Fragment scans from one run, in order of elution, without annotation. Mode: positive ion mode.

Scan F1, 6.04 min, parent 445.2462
136.0802 999
235.1517 740
229.1622 735
70.0672 659
263.1475 559
383.2414 458
217.1408 372
155.0867 291
245.1368 232
72.0830 176
286.1857 153
127.0907 150
314.1884 135
399.2156 121
236.1549 105
137.0833 99
230.1648 98
384.2446 91
120.0847 89
264.1501 86
360.2033 68
379.7090 68

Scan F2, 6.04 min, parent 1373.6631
440.2656 999
934.4449 756
935.4475 311
441.2689 261
889.5113 231
553.3521 182
1145.5500 118
1124.6707 109
890.5189 100
229.1613 98
916.4323 86
936.4536 75
383.2418 74

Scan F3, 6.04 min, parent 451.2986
229.1621 999
110.0746 543
70.0675 542
86.0987 372
116.0746 196
223.1618 184
350.2299 160
230.1666 140
251.1590 115
120.0843 93
183.1540 86
211.1500 85
231.1770 68
385.7619 63
178.1398 48
118.0897 43

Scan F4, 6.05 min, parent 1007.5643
889.5091 999
383.2413 857
890.5121 527
627.3713 247
384.2444 210
926.5283 161
891.5164 138
229.1622 117
927.5316 111
628.3740 98
781.4866 94
583.3436 63
245.1367 60
360.2045 50
472.2555 50
782.4908 50
399.2152 40
217.1416 38
892.5174 36
344.1951 34
385.2492 33
286.1859 30

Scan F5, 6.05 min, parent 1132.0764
889.5098 999
383.2415 602
890.5131 497
627.3705 200
440.2654 158
891.5176 149
1128.6786 137
384.2444 130
934.4431 104
628.3721 73
1129.6804 65
229.1623 63
1124.6737 49
935.4496 45
1125.6721 43
360.2045 42
245.1357 32
892.5212 31

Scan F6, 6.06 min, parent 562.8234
344.1924 999
463.7673 658
171.1545 360
199.1503 352
464.2688 341
70.0671 306
455.2789 274
227.1098 272
342.1923 250
118.0898 249
72.0828 245
199.1141 224
245.1357 191
405.2260 190
345.1955 165
120.0845 134
472.3068 131
472.2549 127
229.1255 122
217.1406 110
464.7704 110
427.2841 107

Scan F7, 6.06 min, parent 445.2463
136.0799 999
70.0672 714
229.1618 680
235.1516 645
263.1475 487
383.2412 408
217.1404 384
155.0863 316
245.1362 228
72.0829 176
286.1858 160
127.0906 146
399.2159 135
314.1888 121
236.1552 92
137.0831 89
384.2444 83
120.0845 81
264.1506 80
230.1658 78
379.7096 58
360.2034 55

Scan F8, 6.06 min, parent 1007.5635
889.5081 999
383.2411 950
890.5129 552
627.3698 289
926.5270 199
384.2443 184
891.5157 163
229.1617 103
781.4844 94
927.5297 93
628.3735 85
360.2033 70
245.1358 62
583.3422 61
472.2563 55
344.1948 40
782.4870 39
399.2154 37
286.1864 37
643.4014 33
217.1400 31
530.3165 31

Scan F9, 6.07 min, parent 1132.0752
889.5109 999
383.2410 651
890.5134 512
627.3704 198
1128.6804 166
891.5163 158
440.2651 145
384.2449 123
229.1612 93
934.4470 87
1129.6807 70
628.3735 60
1124.6699 54
1125.6771 47
245.1360 42
360.2042 40
892.5211 39
935.4465 37
441.2687 32

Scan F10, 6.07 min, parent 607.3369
230.1209 999
70.0675 232
337.2339 117
213.0946 114
231.1229 111
136.0802 102
213.1665 101
183.1550 95
217.1406 91
185.1705 87
245.1348 77
229.1624 77
86.0990 74
155.0867 69
594.3424 68
116.0744 64
365.2315 61
376.2341 50
211.1521 43
252.1429 43
120.0835 39
200.1456 38

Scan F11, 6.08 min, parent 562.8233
344.1923 999
463.7669 659
171.1544 377
199.1502 369
464.2685 332
70.0672 319
455.2790 281
227.1098 273
342.1922 272
72.0828 256
118.0898 254
199.1141 222
245.1351 202
405.2256 193
345.1954 169
472.3069 138
120.0845 131
472.2548 128
229.1257 123
217.1408 121
427.2843 112
464.7703 99

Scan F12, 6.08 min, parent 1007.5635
889.5094 999
383.2412 834
890.5118 538
627.3704 246
926.5266 216
384.2443 186
891.5154 166
781.4847 106
927.5286 106
628.3730 96
229.1618 67
583.3426 61
245.1368 58
360.2034 52
782.4866 49
399.2151 40
472.2537 36
217.1408 34
892.5199 31

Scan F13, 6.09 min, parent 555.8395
200.1457 999
116.0743 693
228.1416 649
70.0673 448
442.2880 436
86.0990 421
445.2712 230
229.1612 209
155.1233 190
442.7904 190
183.1541 185
110.0751 185
211.1507 159
230.1216 152
244.1356 152
183.1184 152
201.1487 146
141.1062 129
308.2057 81
251.1577 71
348.2141 65
498.3194 60

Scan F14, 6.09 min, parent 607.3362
230.1209 999
70.0671 260
213.1668 105
337.2338 103
183.1554 96
136.0801 90
185.1708 86
231.1238 85
213.0937 75
217.1399 72
86.0989 71
365.2307 65
155.0869 60
245.1357 60
229.1614 58
594.3448 54
116.0737 53
252.1420 48
376.2340 44
211.1496 43
133.0648 42
200.1459 37

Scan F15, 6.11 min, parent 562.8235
344.1924 999
463.7672 675
171.1545 353
199.1502 353
464.2687 339
70.0672 327
227.1098 270
118.0898 265
455.2790 263
342.1923 238
72.0829 235
199.1139 227
405.2261 194
245.1354 190
345.1958 183
472.2550 132
120.0844 123
472.3069 123
229.1258 118
464.7704 109
217.1404 107
427.2840 103

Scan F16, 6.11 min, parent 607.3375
230.1208 999
70.0670 216
337.2340 131
136.0802 124
183.1550 109
231.1244 106
213.1679 92
185.1706 88
217.1402 83
594.3420 78
155.0866 77
376.2337 71
213.0941 70
365.2307 68
86.0991 63
252.1440 49
133.0644 48
245.1359 48
116.0738 44
229.1626 42
120.0855 36
244.1354 35

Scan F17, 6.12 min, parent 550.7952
230.1207 999
70.0671 454
229.1617 175
136.0793 160
337.2334 153
155.0862 150
183.1541 145
263.1472 139
217.1410 134
231.1228 133
231.1035 131
245.1374 121
235.1532 121
213.0941 97
252.1427 80
419.7391 80
211.1494 76
86.0988 72
338.2372 57
365.2289 54

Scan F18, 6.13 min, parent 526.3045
171.0971 999
215.1456 832
227.1617 801
70.0676 664
110.0743 493
158.0882 463
116.0744 428
229.1620 408
312.1808 390
395.2412 346
86.0989 318
144.0851 296
181.1031 287
136.0792 280
235.1504 146
228.1633 139
284.1834 133
263.1472 132
120.0845 130
239.1631 124
199.0919 120
183.1545 120

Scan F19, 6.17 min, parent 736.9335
213.1298 999
70.0673 137
214.1334 132
229.1615 128
116.0739 87
211.1512 52
200.1476 51
197.1343 49
230.1199 46
86.0995 43
183.1546 37
215.1429 35
120.0843 32

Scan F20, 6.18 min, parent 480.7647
229.1617 999
70.0668 612
136.0794 429
226.1251 250
86.0988 243
72.0828 191
143.1216 188
217.1399 165
383.2396 158
120.0837 153
171.1166 143
110.0748 134
185.1717 119
230.1642 116
213.1677 112
334.1870 86
155.0863 84
183.1549 83
325.1973 82
211.1496 82
115.0899 79
286.1836 77

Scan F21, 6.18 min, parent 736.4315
213.1298 999
229.1615 133
214.1334 102
70.0670 82
116.0742 60
211.1498 51
183.1540 37
86.0995 32
230.1205 32

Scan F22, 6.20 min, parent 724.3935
217.1396 999
244.1363 807
70.0672 738
245.1356 692
136.0787 549
229.1609 548
215.1451 500
263.1457 440
235.1502 436
471.2755 293
337.2351 287
183.1546 246
116.0733 234
110.0740 224
155.0856 181

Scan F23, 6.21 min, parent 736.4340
213.1297 999
229.1608 161
214.1328 147
70.0669 125
116.0730 69
86.0991 58
200.1451 48
183.1543 40

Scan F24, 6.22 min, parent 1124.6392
926.5239 999
583.3402 980
781.4824 562
927.5266 505
584.3430 317
782.4859 251
455.2779 244
344.1915 201
342.1906 166
653.4203 154
472.2533 142
928.5298 137
682.4113 125
454.2417 95
555.3452 84
585.3450 79
472.3047 77
654.4227 71
456.2812 69
486.2846 61
783.4886 59
199.1495 49

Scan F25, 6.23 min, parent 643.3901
244.1365 999
183.1543 716
211.1499 548
155.0861 464
342.2495 455
70.0672 418
245.1374 241
147.0806 217
229.1613 217
127.0899 204
226.1251 184
325.1975 166
217.1386 157
553.3495 144
245.1929 128
120.0843 124
86.0986 120
284.1472 117
438.2845 103
116.0741 96
227.1084 96
302.1584 93

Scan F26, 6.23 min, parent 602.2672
217.1396 999
70.0670 994
360.2021 583
116.0737 510
487.2140 422
167.0863 262
245.1355 228
263.1466 182
340.1427 180
459.2200 161
488.2174 124
361.2046 118
218.1423 111
120.0840 108
257.1025 80
215.0898 70
183.1544 65
229.1609 63
86.0991 52
71.0696 51
155.0860 50
243.0869 48

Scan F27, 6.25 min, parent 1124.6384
926.5243 999
583.3403 795
927.5270 542
781.4828 536
584.3432 264
782.4856 246
455.2779 205
344.1914 172
342.1909 149
928.5294 144
653.4202 137
472.2533 116
682.4114 112
454.2420 78
555.3457 69
472.3047 66
654.4224 63
585.3455 62
456.2810 55
783.4886 54
486.2847 51
683.4151 45

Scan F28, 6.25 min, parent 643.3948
244.1357 999
643.4028 677
183.1538 410
211.1501 339
70.0668 332
229.1610 259
342.2482 238
155.0860 214
245.1369 171
325.1973 170
553.3500 165
217.1393 164
147.0805 161
226.1254 156
86.0985 124
127.0896 105
227.1088 102
116.0741 100
213.1670 87
197.1352 85
169.1398 81
120.0846 80

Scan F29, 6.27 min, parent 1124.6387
926.5245 999
583.3405 796
781.4830 558
927.5277 548
584.3433 264
782.4865 248
455.2783 210
344.1914 176
342.1908 153
928.5298 145
653.4208 132
472.2537 118
682.4120 115
454.2424 78
555.3462 70
472.3049 65
654.4224 64
585.3459 64
456.2816 55
783.4888 54
486.2848 53
199.1497 44

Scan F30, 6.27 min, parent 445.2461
136.0795 999
70.0671 692
229.1616 676
235.1507 651
263.1469 482
217.1400 366
383.2401 342
155.0856 299
245.1358 245
72.0828 183
286.1847 129
399.2141 125
127.0901 122
230.1647 102
236.1547 97
314.1884 92
137.0828 85
264.1503 82
120.0843 72
384.2430 69
86.0988 63
360.2027 57

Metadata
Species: Burkholderia
MS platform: impact
Strain: Burkholderia cenocepacia J2315
Genotype: hmgA variant
Medium: LB
Extract: solid-phase extraction
Project: Burkholderia trimethoprim LB
